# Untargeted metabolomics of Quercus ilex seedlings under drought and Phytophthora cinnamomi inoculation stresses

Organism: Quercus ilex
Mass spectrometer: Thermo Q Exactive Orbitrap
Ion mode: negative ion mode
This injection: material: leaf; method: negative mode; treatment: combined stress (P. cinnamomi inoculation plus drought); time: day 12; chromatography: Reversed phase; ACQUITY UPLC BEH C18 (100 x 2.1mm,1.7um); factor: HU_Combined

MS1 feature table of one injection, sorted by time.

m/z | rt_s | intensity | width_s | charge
116.0069 | 31 | 2.5e6 | 5 | -
175.0246 | 31 | 2.4e6 | 4 | -
187.0362 | 31 | 2.3e6 | 4 | -
353.0725 | 31 | 2.0e6 | 2 | -
411.1136 | 31 | 1.8e6 | 2 | -
72.9929 | 31 | 1.7e6 | 2 | -
307.0667 | 31 | 1.4e6 | 2 | -
579.0297 | 31 | 1.2e6 | 3 | -
191.4242 | 31 | 1.2e6 | 2 | -
563.1615 | 31 | 1.0e6 | 2 | -
192.3442 | 31 | 8.3e5 | 3 | -
144.0300 | 31 | 7.7e5 | 5 | -
135.0184 | 31 | 8.2e6 | 4 | -
355.0306 | 31 | 4.3e6 | 2 | 1
170.9933 | 31 | 4.0e6 | 3 | -
193.0712 | 31 | 3.2e6 | 3 | -
117.0193 | 31 | 3.1e6 | 6 | -
161.0091 | 31 | 2.7e6 | 2 | -
605.1936 | 31 | 2.5e6 | 2 | -
221.0666 | 31 | 2.1e6 | 4 | -
343.0668 | 31 | 1.9e6 | 2 | -
473.1510 | 31 | 1.9e6 | 2 | -
295.0670 | 31 | 1.7e6 | 4 | -
645.1883 | 31 | 1.4e6 | 3 | 1
259.0570 | 31 | 1.3e6 | 2 | -
497.1304 | 31 | 1.2e6 | 3 | -
136.9912 | 31 | 1.2e6 | 3 | -
532.0493 | 31 | 1.2e6 | 1 | -
133.7422 | 31 | 1.1e6 | 1 | -
132.2919 | 31 | 9.5e5 | 2 | -
157.0140 | 31 | 8.6e5 | 3 | -
168.0663 | 31 | 8.4e5 | 2 | -
686.0645 | 31 | 5.0e6 | 3 | 2
783.0682 | 31 | 3.3e6 | 2 | 1
188.0562 | 31 | 3.1e6 | 3 | -
348.0981 | 31 | 2.8e6 | 3 | -
134.0472 | 31 | 2.3e6 | 7 | -
114.0559 | 31 | 7.9e5 | 5 | -
192.3067 | 31 | 7.8e5 | 4 | -
373.0804 | 31 | 7.8e5 | 2 | -
647.2039 | 32 | 3.2e6 | 3 | 1
219.0145 | 32 | 1.9e6 | 8 | -
144.9234 | 32 | 1.6e6 | 3 | -
141.0193 | 32 | 1.6e6 | 9 | -
154.9987 | 32 | 1.4e6 | 4 | -
228.9808 | 32 | 1.2e6 | 4 | -
633.0730 | 32 | 1.1e6 | 3 | -
98.9642 | 32 | 1.1e6 | 3 | -
145.0141 | 32 | 1.0e6 | 6 | -
294.0525 | 32 | 8.8e5 | 4 | -
435.1253 | 32 | 8.0e5 | 3 | -
443.1404 | 32 | 7.5e5 | 4 | -
321.0631 | 32 | 5.4e6 | 5 | 1
277.0327 | 32 | 4.2e6 | 4 | -
159.0298 | 32 | 3.2e6 | 16 | -
307.0478 | 32 | 3.0e6 | 3 | -
289.0393 | 32 | 2.2e6 | 2 | -
209.0770 | 32 | 1.7e6 | 3 | -
320.0666 | 32 | 1.7e6 | 3 | -
602.0621 | 32 | 1.6e6 | 3 | 2
72.9929 | 32 | 1.6e6 | 6 | -
289.0687 | 32 | 1.2e6 | 3 | -
109.0293 | 32 | 1.2e6 | 10 | -
220.0542 | 32 | 1.1e6 | 13 | -
222.9778 | 32 | 1.1e6 | 4 | -
289.0498 | 32 | 1.1e6 | 2 | -
158.0457 | 32 | 8.7e5 | 4 | -
116.9284 | 32 | 5.2e6 | 2 | -
100.9335 | 32 | 4.4e6 | 4 | -
405.1011 | 32 | 4.4e6 | 3 | 1
390.0727 | 32 | 3.7e6 | 3 | -
98.9490 | 32 | 2.6e6 | 3 | -
448.0314 | 32 | 2.6e6 | 3 | -
306.0521 | 32 | 2.6e6 | 3 | -
216.0510 | 32 | 2.2e6 | 2 | -
419.0483 | 32 | 2.2e6 | 3 | -
209.0561 | 32 | 1.9e6 | 3 | -
291.0196 | 32 | 1.7e6 | 4 | -
150.0487 | 32 | 1.7e6 | 7 | -
436.0306 | 32 | 1.6e6 | 4 | -
403.0334 | 32 | 1.5e6 | 3 | -
247.0269 | 32 | 1.3e6 | 3 | -
190.6897 | 32 | 1.2e6 | 2 | -
263.0170 | 32 | 9.5e5 | 2 | -
132.2893 | 32 | 8.9e5 | 3 | -
133.7448 | 32 | 8.8e5 | 3 | -
307.0340 | 32 | 8.1e5 | 3 | -
103.0036 | 33 | 2.8e6 | 4 | -
112.9814 | 33 | 2.4e6 | 2 | -
112.9810 | 33 | 2.2e6 | 3 | -
139.0036 | 33 | 2.2e6 | 8 | -
238.9936 | 33 | 1.7e6 | 3 | -
303.0026 | 33 | 1.3e6 | 3 | -
290.0565 | 33 | 1.3e6 | 4 | -
327.0355 | 33 | 1.2e6 | 2 | -
100.9460 | 33 | 1.1e6 | 3 | -
593.1297 | 33 | 8.7e5 | 3 | -
132.8016 | 33 | 8.2e5 | 2 | -
91.0036 | 33 | 6.8e6 | 3 | -
288.9871 | 33 | 3.6e6 | 3 | -
311.0052 | 33 | 3.6e6 | 2 | -
277.0538 | 33 | 2.6e6 | 9 | -
435.9943 | 33 | 1.4e6 | 3 | -
230.9909 | 33 | 6.4e6 | 4 | -
78.9590 | 33 | 5.3e6 | 6 | -
347.0593 | 33 | 5.0e6 | 3 | 1
196.8947 | 33 | 3.9e6 | 3 | -
194.9368 | 33 | 3.1e6 | 4 | -
224.9261 | 33 | 1.9e6 | 3 | -
216.9092 | 33 | 1.4e6 | 3 | -
487.1304 | 33 | 9.0e5 | 5 | -
112.9817 | 34 | 2.4e6 | 2 | -
194.9273 | 34 | 1.8e6 | 3 | -
123.0087 | 34 | 1.7e6 | 16 | -
216.9190 | 34 | 9.4e5 | 12 | -
389.9894 | 34 | 3.5e6 | 2 | 1
259.0434 | 34 | 1.9e6 | 3 | -
377.9889 | 34 | 1.7e6 | 3 | -
311.0148 | 34 | 1.5e6 | 3 | -
310.9689 | 34 | 9.9e5 | 3 | -
291.0529 | 34 | 4.9e6 | 4 | 1
252.9635 | 34 | 3.5e6 | 3 | -
230.9820 | 34 | 1.2e6 | 4 | -
351.0737 | 34 | 1.2e6 | 6 | -
119.0349 | 34 | 6.2e6 | 2 | -
232.9393 | 34 | 4.2e6 | 5 | -
247.0219 | 34 | 1.1e6 | 7 | -
274.0252 | 35 | 6.0e6 | 5 | -
419.0606 | 35 | 1.2e6 | 4 | -
455.1039 | 35 | 7.3e5 | 5 | -
289.0172 | 35 | 6.0e6 | 3 | 1
321.0825 | 35 | 4.7e6 | 4 | -
347.0229 | 35 | 1.5e6 | 3 | -
231.9310 | 35 | 1.2e6 | 4 | -
126.9492 | 35 | 7.9e5 | 5 | -
377.9526 | 35 | 7.7e5 | 4 | -
219.0509 | 35 | 8.3e6 | 15 | -
331.9475 | 35 | 6.8e6 | 3 | 1
173.0453 | 35 | 6.0e6 | 7 | 1
252.9730 | 35 | 3.3e6 | 4 | -
319.9470 | 35 | 1.6e6 | 3 | -
201.0016 | 35 | 1.6e6 | 3 | -
389.9531 | 36 | 1.0e6 | 4 | -
350.9498 | 36 | 9.2e5 | 4 | -
281.0877 | 36 | 3.4e6 | 4 | 1
283.9025 | 36 | 8.8e5 | 3 | -
175.0611 | 36 | 2.7e6 | 9 | -
111.0088 | 37 | 4.3e6 | 4 | -
605.1933 | 37 | 2.0e6 | 3 | 1
631.0575 | 37 | 8.3e5 | 3 | 1
112.9921 | 37 | 7.5e5 | 8 | -
112.9813 | 37 | 3.4e6 | 3 | -
343.1243 | 38 | 2.3e6 | 4 | 1
113.5554 | 38 | 8.7e5 | 3 | -
112.4186 | 38 | 8.6e5 | 3 | -
91.0036 | 38 | 7.0e6 | 3 | 1
261.0378 | 38 | 1.7e6 | 6 | -
248.9602 | 38 | 8.1e5 | 4 | -
395.0962 | 38 | 7.7e5 | 3 | -
304.0787 | 38 | 1.6e6 | 3 | 1
297.1188 | 38 | 1.1e6 | 5 | -
331.0669 | 39 | 2.0e6 | 18 | -
391.1047 | 39 | 9.6e5 | 1 | -
147.0298 | 39 | 3.9e6 | 8 | -
210.9624 | 39 | 3.7e6 | 10 | -
181.0176 | 39 | 1.7e6 | 4 | -
91.0036 | 39 | 7.4e6 | 5 | -
259.0223 | 39 | 1.2e6 | 12 | -
78.9590 | 39 | 5.4e6 | 3 | -
389.0362 | 39 | 7.3e5 | 6 | 1
167.0210 | 40 | 1.2e6 | 4 | -
187.0248 | 40 | 1.8e6 | 24 | -
313.1140 | 40 | 1.5e6 | 7 | 1
283.1033 | 42 | 9.6e5 | 10 | -
191.0276 | 43 | 7.5e5 | 10 | -
133.0505 | 43 | 3.0e6 | 7 | 1
310.9784 | 43 | 2.0e6 | 9 | -
191.0289 | 43 | 8.4e5 | 9 | -
289.9367 | 44 | 2.8e6 | 9 | -
172.0615 | 44 | 2.8e6 | 11 | 1
253.0929 | 44 | 2.7e6 | 16 | -
200.0564 | 44 | 9.7e5 | 7 | -
259.0071 | 44 | 7.4e5 | 8 | -
341.9078 | 44 | 1.2e6 | 9 | -
191.0109 | 44 | 1.0e6 | 6 | -
191.0126 | 44 | 8.3e5 | 5 | -
111.0088 | 44 | 5.2e6 | 8 | -
112.9817 | 44 | 2.3e6 | 4 | -
290.9457 | 45 | 9.1e5 | 7 | -
130.0508 | 45 | 8.5e5 | 8 | -
184.9547 | 45 | 8.0e5 | 9 | -
100.9335 | 45 | 3.0e6 | 8 | -
343.0668 | 46 | 2.5e6 | 10 | 1
251.0772 | 46 | 1.8e6 | 12 | 1
168.0666 | 47 | 1.1e6 | 7 | -
78.9590 | 47 | 5.5e6 | 2 | -
290.0882 | 47 | 1.1e6 | 13 | -
91.0037 | 48 | 8.2e6 | 189 | -
133.0142 | 48 | 5.2e6 | 2 | -
226.0122 | 48 | 4.2e6 | 15 | 1
133.0506 | 48 | 2.9e6 | 6 | -
112.9818 | 48 | 2.1e6 | 5 | -
275.0385 | 48 | 2.0e6 | 12 | 1
160.0615 | 48 | 1.7e6 | 15 | 1
134.8946 | 48 | 1.4e6 | 43 | -
227.9606 | 48 | 8.8e5 | 7 | -
196.0226 | 48 | 1.5e6 | 15 | 1
126.9358 | 48 | 1.4e6 | 5 | -
98.9738 | 48 | 7.5e5 | 155 | -
247.9940 | 49 | 1.5e6 | 10 | -
128.9329 | 49 | 9.0e5 | 5 | -
112.9822 | 49 | 2.4e6 | 3 | -
292.9235 | 49 | 7.5e5 | 45 | -
175.0247 | 49 | 7.3e5 | 19 | -
142.0508 | 49 | 8.7e5 | 21 | -
176.9359 | 51 | 4.3e6 | 63 | -
133.0142 | 51 | 4.0e6 | 2 | -
236.9781 | 51 | 2.4e6 | 15 | 1
73.0294 | 51 | 9.7e5 | 15 | -
78.9590 | 51 | 5.6e6 | 4 | -
214.9963 | 51 | 2.0e6 | 15 | -
173.0818 | 51 | 8.8e5 | 18 | -
133.0142 | 52 | 3.7e6 | 6 | -
112.9816 | 52 | 1.9e6 | 6 | -
314.9052 | 52 | 1.4e6 | 45 | -
78.9590 | 55 | 5.6e6 | 5 | -
112.9818 | 56 | 2.1e6 | 8 | -
147.0298 | 56 | 1.9e6 | 2 | 1
75.0087 | 56 | 1.1e6 | 12 | -
99.0087 | 56 | 1.1e6 | 9 | -
112.9822 | 57 | 2.2e6 | 2 | -
243.0620 | 58 | 8.7e5 | 20 | -
113.9888 | 58 | 6.4e6 | 2 | -
112.9816 | 58 | 1.9e6 | 5 | -
267.9076 | 59 | 7.3e5 | 15 | -
261.9417 | 59 | 8.4e5 | 15 | -
185.0065 | 60 | 1.1e6 | 15 | -
180.0666 | 60 | 1.5e6 | 21 | -
216.9444 | 60 | 8.3e5 | 15 | -
133.0142 | 60 | 2.4e6 | 3 | -
113.9888 | 62 | 6.7e6 | 3 | -
100.9335 | 63 | 2.4e6 | 3 | -
78.9590 | 63 | 5.9e6 | 5 | -
113.9888 | 64 | 6.3e6 | 2 | -
616.0521 | 65 | 8.7e5 | 22 | 2
167.0349 | 66 | 8.9e5 | 17 | 1
112.9818 | 67 | 2.0e6 | 5 | -
113.0249 | 68 | 1.1e6 | 3 | -
185.0091 | 68 | 8.4e5 | 16 | -
78.9590 | 68 | 5.5e6 | 3 | -
112.9818 | 68 | 2.3e6 | 6 | 1
112.9822 | 68 | 2.0e6 | 2 | 1
147.0299 | 69 | 1.7e6 | 9 | -
113.9888 | 70 | 6.8e6 | 5 | -
100.9335 | 70 | 2.4e6 | 7 | -
112.9816 | 71 | 2.1e6 | 4 | -
164.9569 | 71 | 7.3e6 | 63 | -
113.9888 | 71 | 7.0e6 | 2 | 1
114.9340 | 71 | 7.8e5 | 62 | -
112.9817 | 72 | 2.4e6 | 8 | -
101.0243 | 72 | 1.2e6 | 78 | -
75.0087 | 72 | 9.5e5 | 11 | -
87.0087 | 72 | 9.4e5 | 99 | -
161.0455 | 72 | 4.2e6 | 6 | -
133.0506 | 73 | 3.9e6 | 2 | -
100.9335 | 74 | 2.1e6 | 1 | -
154.9282 | 74 | 8.0e5 | 34 | -
113.9888 | 75 | 6.4e6 | 4 | -
112.9821 | 75 | 2.0e6 | 3 | -
96.9601 | 76 | 3.0e6 | 3 | -
113.9888 | 78 | 6.6e6 | 3 | -
78.9590 | 78 | 5.6e6 | 5 | -
113.9888 | 79 | 6.4e6 | 2 | -
266.9911 | 79 | 2.5e6 | 16 | 1
166.9985 | 79 | 1.7e6 | 16 | -
161.0455 | 80 | 4.1e6 | 6 | -
205.0353 | 81 | 2.1e6 | 15 | -
112.9897 | 81 | 2.1e6 | 9 | -
581.0375 | 81 | 7.5e5 | 13 | 2
133.0506 | 83 | 4.8e6 | 6 | -
78.9590 | 84 | 5.0e6 | 5 | -
78.9590 | 86 | 4.6e6 | 2 | -
200.0564 | 86 | 3.6e6 | 12 | 1
96.9602 | 87 | 2.3e6 | 3 | -
551.5356 | 87 | 7.7e5 | 9 | 2
549.0233 | 87 | 1.1e6 | 11 | -
610.0106 | 87 | 7.6e5 | 9 | 1
113.9888 | 88 | 6.0e6 | 4 | -
112.9818 | 88 | 2.2e6 | 7 | -
329.0877 | 89 | 1.3e6 | 11 | 1
550.5329 | 89 | 7.1e6 | 9 | 2
561.0221 | 89 | 1.4e6 | 9 | 2
112.9818 | 89 | 1.9e6 | 5 | -
694.0627 | 91 | 1.1e6 | 9 | 2
78.9590 | 92 | 4.6e6 | 8 | -
100.9336 | 92 | 2.4e6 | 7 | -
147.0662 | 92 | 1.7e6 | 9 | -
113.9888 | 93 | 5.6e6 | 4 | -
645.1884 | 94 | 1.2e6 | 8 | -
112.9816 | 95 | 2.1e6 | 9 | -
532.0493 | 95 | 5.3e6 | 26 | 2
78.9590 | 96 | 4.3e6 | 3 | -
112.9820 | 96 | 2.3e6 | 10 | -
100.9335 | 96 | 2.3e6 | 2 | -
295.1033 | 96 | 2.2e6 | 17 | -
113.9888 | 97 | 5.7e6 | 1 | -
182.0459 | 97 | 1.4e6 | 9 | 1
113.9888 | 98 | 5.2e6 | 2 | -
282.0843 | 100 | 7.6e5 | 8 | -
78.9590 | 100 | 4.0e6 | 2 | -
100.9335 | 100 | 2.1e6 | 4 | -
685.0575 | 100 | 1.3e6 | 8 | 2
735.0539 | 100 | 5.2e6 | 7 | 2
697.0563 | 100 | 2.3e6 | 8 | 2
664.0701 | 100 | 1.6e6 | 8 | 2
746.0447 | 100 | 1.1e6 | 7 | 2
735.5237 | 100 | 8.4e5 | 8 | 2
391.0307 | 102 | 2.5e6 | 8 | 2
186.0771 | 102 | 1.2e6 | 19 | 1
441.0443 | 103 | 6.8e6 | 7 | 1
113.9888 | 103 | 5.6e6 | 2 | -
78.9590 | 103 | 4.0e6 | 2 | -
205.0353 | 103 | 3.6e6 | 11 | 1
100.9335 | 103 | 2.2e6 | 11 | -
201.0405 | 103 | 1.8e6 | 17 | -
442.9923 | 103 | 7.6e5 | 6 | -
341.0512 | 103 | 1.4e6 | 7 | 1
377.0725 | 104 | 8.4e5 | 9 | 1
365.0486 | 104 | 8.0e5 | 6 | 1
457.0601 | 104 | 1.4e6 | 4 | 1
745.1810 | 104 | 8.1e5 | 5 | 1
647.2040 | 104 | 5.2e6 | 5 | 1
113.9888 | 106 | 6.4e6 | 2 | -
78.9590 | 106 | 4.5e6 | 3 | -
773.0919 | 106 | 1.2e6 | 7 | 2
637.0577 | 107 | 7.5e5 | 12 | 1
421.1352 | 110 | 1.9e6 | 10 | 1
265.0929 | 111 | 2.8e6 | 10 | 1
112.9813 | 112 | 2.2e6 | 3 | -
147.0662 | 113 | 1.7e6 | 9 | -
331.0670 | 114 | 9.0e5 | 9 | 1
96.9601 | 114 | 2.2e6 | 2 | -
347.0982 | 114 | 1.2e6 | 9 | 1
633.0732 | 115 | 9.6e5 | 8 | 1
933.0642 | 115 | 2.4e6 | 6 | 1
515.0166 | 115 | 1.6e6 | 6 | 2
526.0075 | 115 | 1.2e6 | 6 | 1
477.0193 | 116 | 1.7e6 | 7 | 2
465.0204 | 116 | 1.1e6 | 6 | 2
113.9888 | 116 | 6.4e6 | 1 | -
538.4894 | 116 | 8.6e5 | 6 | 2
297.1189 | 117 | 9.2e5 | 26 | -
78.9590 | 118 | 4.7e6 | 3 | -
315.0722 | 119 | 1.2e6 | 11 | -
550.0311 | 119 | 9.5e5 | 9 | 2
113.9888 | 119 | 6.1e6 | 1 | -
123.0451 | 119 | 1.3e6 | 8 | -
112.9817 | 120 | 2.3e6 | 6 | -
167.0349 | 120 | 2.7e6 | 11 | -
123.0451 | 121 | 1.5e6 | 4 | 1
78.9590 | 122 | 5.1e6 | 4 | -
164.0353 | 122 | 7.3e5 | 9 | -
205.0353 | 122 | 1.6e6 | 14 | -
645.1884 | 122 | 1.0e6 | 7 | -
147.0662 | 123 | 9.6e5 | 8 | 1
75.0087 | 123 | 8.3e5 | 76 | -
89.0244 | 123 | 1.6e6 | 23 | -
391.0307 | 124 | 4.9e6 | 6 | 2
536.0700 | 124 | 3.9e6 | 6 | 2
411.0238 | 124 | 1.2e6 | 6 | 1
881.0454 | 124 | 1.3e6 | 6 | 1
325.1068 | 124 | 1.0e6 | 7 | 1
401.1088 | 126 | 1.6e6 | 7 | -
78.9590 | 126 | 4.6e6 | 2 | -
100.9335 | 128 | 2.2e6 | 8 | -
113.9888 | 129 | 6.6e6 | 2 | -
78.9590 | 129 | 4.9e6 | 3 | -
173.0818 | 129 | 9.9e5 | 13 | -
113.9888 | 130 | 6.7e6 | 4 | -
117.0556 | 131 | 4.5e6 | 8 | -
112.9817 | 131 | 2.5e6 | 6 | -
100.9336 | 132 | 2.4e6 | 6 | -
441.0443 | 133 | 3.6e6 | 6 | 1
381.1302 | 133 | 9.3e5 | 7 | 1
113.9888 | 134 | 6.7e6 | 2 | -
457.0601 | 134 | 1.3e6 | 5 | 1
112.9819 | 134 | 2.1e6 | 6 | -
111.0089 | 135 | 7.5e5 | 16 | -
865.1988 | 135 | 2.7e6 | 8 | 1
78.9590 | 135 | 4.7e6 | 1 | -
96.9601 | 136 | 2.3e6 | 4 | -
89.0244 | 137 | 1.5e6 | 5 | -
112.9897 | 137 | 2.0e6 | 16 | -
112.9818 | 137 | 2.2e6 | 11 | -
532.0494 | 137 | 2.0e6 | 7 | 2
576.0534 | 138 | 1.8e6 | 6 | -
538.0558 | 138 | 1.1e6 | 5 | 2
164.0717 | 139 | 1.3e6 | 10 | 1
576.5551 | 139 | 1.2e6 | 5 | -
89.0244 | 140 | 1.5e6 | 4 | -
